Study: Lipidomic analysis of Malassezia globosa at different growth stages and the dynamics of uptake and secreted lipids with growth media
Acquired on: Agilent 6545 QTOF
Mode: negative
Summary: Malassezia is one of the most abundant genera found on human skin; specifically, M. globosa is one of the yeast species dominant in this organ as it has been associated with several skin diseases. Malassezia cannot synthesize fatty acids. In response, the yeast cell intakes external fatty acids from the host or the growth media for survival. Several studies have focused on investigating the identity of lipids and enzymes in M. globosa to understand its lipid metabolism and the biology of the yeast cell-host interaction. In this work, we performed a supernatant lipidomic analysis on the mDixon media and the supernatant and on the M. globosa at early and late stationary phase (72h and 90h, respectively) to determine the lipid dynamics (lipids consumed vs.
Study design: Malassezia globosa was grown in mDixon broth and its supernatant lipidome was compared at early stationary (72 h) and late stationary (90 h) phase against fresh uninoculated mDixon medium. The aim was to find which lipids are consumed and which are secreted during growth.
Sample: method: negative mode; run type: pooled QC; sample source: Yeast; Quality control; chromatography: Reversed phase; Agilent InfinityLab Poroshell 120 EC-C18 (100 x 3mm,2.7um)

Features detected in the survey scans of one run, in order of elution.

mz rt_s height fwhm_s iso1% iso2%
132.013 735 2.0e3 3 - -
156.014 736 1.2e3 3 - -
489.315 738 2.0e3 59 - -
461.311 738 1.5e3 12 - -
233.030 738 1.2e3 2 - -
284.269 740 1.0e3 3 - -
579.502 741 2.1e3 5 42 -
173.011 741 1.3e3 2 - -
149.004 742 1.2e3 3 - -
459.315 742 1.0e3 4 - -
841.194 742 1.7e3 5 77 69
146.012 742 1.7e3 6 - -
160.010 743 1.1e3 3 - -
247.024 743 2.0e3 2 - -
176.019 743 1.0e3 3 - -
129.006 744 1.0e3 2 - -
190.019 744 1.8e3 5 - -
172.832 744 1.2e3 3 - -
202.999 745 1.0e3 2 - -
247.023 746 1.1e3 3 - -
248.024 747 2.5e3 3 - -
335.011 747 1.1e3 5 - -
177.017 748 1.3e3 5 - -
128.998 748 1.5e3 3 - -
219.028 749 2.0e3 2 - -
186.007 749 2.1e3 7 - -
1036.995 749 1.0e3 5 - -
219.049 751 1.1e3 3 - -
247.025 753 1.3e3 11 - -
128.998 755 1.3e3 6 - -
160.015 756 1.0e3 2 - -
274.021 756 1.1e3 2 - -
460.314 757 1.0e3 3 - -
231.012 757 1.2e3 5 - -
149.004 758 1.3e3 6 - -
219.049 758 1.0e3 23 - -
247.062 759 1.0e3 20 - -
207.010 760 1.1e3 7 - -
246.027 761 1.7e3 3 - -
123.902 762 1.5e3 9 - -
